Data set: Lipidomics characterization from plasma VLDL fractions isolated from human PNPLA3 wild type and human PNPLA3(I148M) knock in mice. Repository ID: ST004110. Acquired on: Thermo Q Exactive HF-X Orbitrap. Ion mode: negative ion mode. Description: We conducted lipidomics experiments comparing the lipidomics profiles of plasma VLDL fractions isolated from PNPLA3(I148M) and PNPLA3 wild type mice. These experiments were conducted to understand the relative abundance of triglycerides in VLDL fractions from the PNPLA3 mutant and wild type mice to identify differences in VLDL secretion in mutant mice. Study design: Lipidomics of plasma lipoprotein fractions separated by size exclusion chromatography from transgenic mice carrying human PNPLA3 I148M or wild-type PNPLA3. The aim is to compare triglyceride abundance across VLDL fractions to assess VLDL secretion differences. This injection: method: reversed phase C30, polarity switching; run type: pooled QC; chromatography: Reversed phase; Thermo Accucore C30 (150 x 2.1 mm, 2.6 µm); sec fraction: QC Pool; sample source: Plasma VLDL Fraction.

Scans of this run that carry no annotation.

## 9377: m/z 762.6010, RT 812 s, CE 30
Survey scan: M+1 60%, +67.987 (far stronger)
61.9873[100]
255.2318[5]

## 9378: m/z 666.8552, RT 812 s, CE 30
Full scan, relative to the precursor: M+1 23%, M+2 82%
115.9197[100]
158.9744[61]
100.9323[46]
491.2662[31]
635.3974[27]
51.0622[27]
257.8109[26]
60.9642[25]
66.0164[25]
135.1772[24]
51.0525[21]

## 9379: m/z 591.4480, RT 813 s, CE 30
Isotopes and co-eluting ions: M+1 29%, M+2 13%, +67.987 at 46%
61.9872[100]
363.0604[64]
162.1335[60]
431.8150[60]
279.0925[55]
134.8731[53]
330.2262[52]

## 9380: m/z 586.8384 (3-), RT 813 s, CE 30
214.5648[100]
210.3165[85]
210.3457[52]
302.5943[52]
214.5753[47]
504.7612[33]
1088.8563[33]
1679.7839[32]
1736.3477[31]
484.0693[30]
650.8472[27]
136.5371[27]
271.5553[27]
137.3831[27]
257.3592[27]
210.2964[26]
293.2414[26]
249.0091[26]

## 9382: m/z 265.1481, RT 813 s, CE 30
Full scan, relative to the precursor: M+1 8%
265.1479[100]
96.9590[16]
61.9990[4]
101.9874[3]
83.9681[3]
166.0141[3]

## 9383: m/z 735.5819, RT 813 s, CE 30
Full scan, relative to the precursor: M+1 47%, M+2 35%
445.4114[100]
727.4439[100]
67.0196[96]
388.8308[94]
69.9780[91]
604.3502[90]
111.1314[89]
244.7736[84]
90.0821[84]
69.9091[82]

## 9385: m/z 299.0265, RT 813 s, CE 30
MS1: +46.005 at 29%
299.0267[100]
282.9956[77]
113.0202[12]
165.0921[11]
61.8899[11]
137.9215[10]
69.0607[10]

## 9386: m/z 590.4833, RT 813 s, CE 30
109.9874[100]
188.0966[99]
579.9698[98]
463.8456[98]
292.8000[94]
110.8451[91]
251.0387[90]
210.9246[86]
243.9312[80]
78.9911[73]

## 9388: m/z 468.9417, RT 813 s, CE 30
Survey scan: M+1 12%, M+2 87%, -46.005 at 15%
210.8714[100]
59.0128[26]
438.4400[19]
424.4246[15]
162.1533[9]
268.1699[9]
237.9449[8]
461.0787[8]
209.8259[8]
140.0578[8]

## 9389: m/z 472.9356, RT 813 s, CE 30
415.4854[100]
190.0479[94]
277.1175[89]
52.9956[88]
101.9118[84]
219.8025[76]

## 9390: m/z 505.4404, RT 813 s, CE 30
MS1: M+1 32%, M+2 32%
212.7707[100]
212.7586[36]
204.2099[17]
252.9359[17]
73.8890[16]
405.2375[16]
74.9326[16]
79.0800[14]
202.0672[14]

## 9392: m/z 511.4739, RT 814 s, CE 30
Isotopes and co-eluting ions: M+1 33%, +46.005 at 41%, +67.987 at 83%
511.4711[100]
495.4230[56]
91.0208[29]
97.9152[26]
255.8801[25]
56.8998[22]

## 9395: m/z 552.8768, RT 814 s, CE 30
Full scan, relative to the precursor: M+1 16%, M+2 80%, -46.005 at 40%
91.0209[100]
170.8633[61]
537.4691[58]
193.9400[57]
389.7502[53]
408.7529[53]
152.0110[51]
503.4090[50]
325.6858[49]
142.9898[48]
406.1190[47]
316.9643[47]
241.2254[43]

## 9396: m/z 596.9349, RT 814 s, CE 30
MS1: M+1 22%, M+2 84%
477.5779[100]
168.0566[88]
553.5254[85]
475.2775[80]
198.0484[73]
116.0975[71]
384.2331[68]

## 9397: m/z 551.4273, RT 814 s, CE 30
214.8782[100]
59.0128[85]
144.1274[36]
186.1227[33]
104.0695[29]
209.1438[28]
341.7494[28]
128.9330[28]
450.9485[27]
100.8708[27]
57.0809[26]

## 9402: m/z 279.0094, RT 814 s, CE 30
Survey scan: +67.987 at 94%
128.0092[100]
232.9248[15]
215.1150[6]
265.2287[5]
50.0031[5]
193.8423[5]
99.0016[4]
68.9509[4]

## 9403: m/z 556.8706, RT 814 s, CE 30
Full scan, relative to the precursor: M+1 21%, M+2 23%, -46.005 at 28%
212.9185[100]
93.0166[42]
212.9310[35]
267.3246[25]
381.3537[24]
420.6703[23]
409.8775[22]
210.2239[22]
308.9946[22]
456.8868[21]
51.0323[21]
272.0477[19]
253.7699[19]
123.9886[18]

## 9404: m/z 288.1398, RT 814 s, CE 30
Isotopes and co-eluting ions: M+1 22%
245.0849[100]
202.0296[18]
99.9251[17]
100.9326[16]
116.9279[13]
92.0729[12]
186.8604[12]
86.9853[11]
64.0934[11]
92.0896[11]
100.8875[10]
76.9351[10]
212.9144[10]

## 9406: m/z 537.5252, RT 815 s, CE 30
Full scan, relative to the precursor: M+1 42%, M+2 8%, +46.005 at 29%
59.0127[100]
537.5245[75]
507.5152[31]
71.9794[23]
129.1721[19]

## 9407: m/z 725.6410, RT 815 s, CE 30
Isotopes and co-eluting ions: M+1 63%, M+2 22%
611.5421[100]
102.0114[95]
608.4438[94]
289.2239[94]
270.7231[90]
263.2552[89]

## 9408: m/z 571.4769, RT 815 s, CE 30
430.6542[100]
57.0198[85]
299.1481[82]
85.9961[81]
390.0440[76]
115.9112[69]

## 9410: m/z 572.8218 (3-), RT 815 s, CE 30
214.5697[100]
302.5948[46]
210.3849[28]
123.7698[27]
470.7914[27]
999.6334[27]
589.1714[27]
130.0242[27]
1315.4388[26]
454.2035[25]
599.9466[25]
217.8062[25]
144.4876[22]
210.4319[22]
307.3349[22]
210.3479[20]

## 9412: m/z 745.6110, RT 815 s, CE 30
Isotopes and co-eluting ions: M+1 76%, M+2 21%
210.8694[100]
210.8804[14]
384.0788[9]
495.1408[9]
162.1763[9]
716.6942[9]
517.2855[9]
58.9525[8]
321.2670[8]
229.7946[8]
212.2513[8]

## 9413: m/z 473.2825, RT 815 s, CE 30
473.2823[100]
210.2498[43]
210.2627[25]
94.9786[5]
284.1654[5]
237.2590[5]
376.1482[4]
259.0636[4]
53.0745[4]
75.8905[4]

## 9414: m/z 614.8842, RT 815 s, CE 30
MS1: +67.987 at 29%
210.7442[100]
210.7312[48]
302.6059[27]
162.1793[13]
90.4678[12]
102.3631[12]
79.9771[11]
60.5346[11]
71.4013[11]
399.3361[11]
154.4164[10]
51.3847[10]
56.4112[9]
151.2181[9]
192.3495[9]

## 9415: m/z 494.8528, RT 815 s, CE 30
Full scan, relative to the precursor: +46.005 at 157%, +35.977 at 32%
59.0127[100]
451.4530[62]
465.4663[39]
162.1735[18]
381.3032[16]
117.9140[15]
366.4460[15]
352.8766[14]
390.2834[14]
140.8927[13]
141.8605[13]
120.0029[12]

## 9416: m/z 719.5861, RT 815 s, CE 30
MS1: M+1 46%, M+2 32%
148.0296[100]
162.1678[86]
545.3411[82]
112.9844[78]
376.9739[78]
376.9407[75]
714.9034[71]
61.9873[70]
115.9117[70]
442.6886[69]
78.0154[66]
88.9148[65]

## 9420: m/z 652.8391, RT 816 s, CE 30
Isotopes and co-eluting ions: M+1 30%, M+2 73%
115.9197[100]
158.9748[75]
100.9325[60]
61.9873[43]
575.4902[34]
73.0137[30]
399.2222[29]
59.0506[26]

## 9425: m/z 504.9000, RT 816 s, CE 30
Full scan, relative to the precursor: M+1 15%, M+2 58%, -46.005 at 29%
349.1011[100]
252.8349[93]
427.9881[90]
282.2474[86]
121.1150[81]
105.9655[77]

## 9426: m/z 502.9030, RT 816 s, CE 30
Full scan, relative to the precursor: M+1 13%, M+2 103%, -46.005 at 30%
498.3473[100]
366.0387[92]
86.9796[85]
146.9912[84]
357.1062[82]
381.2680[80]
308.3597[80]
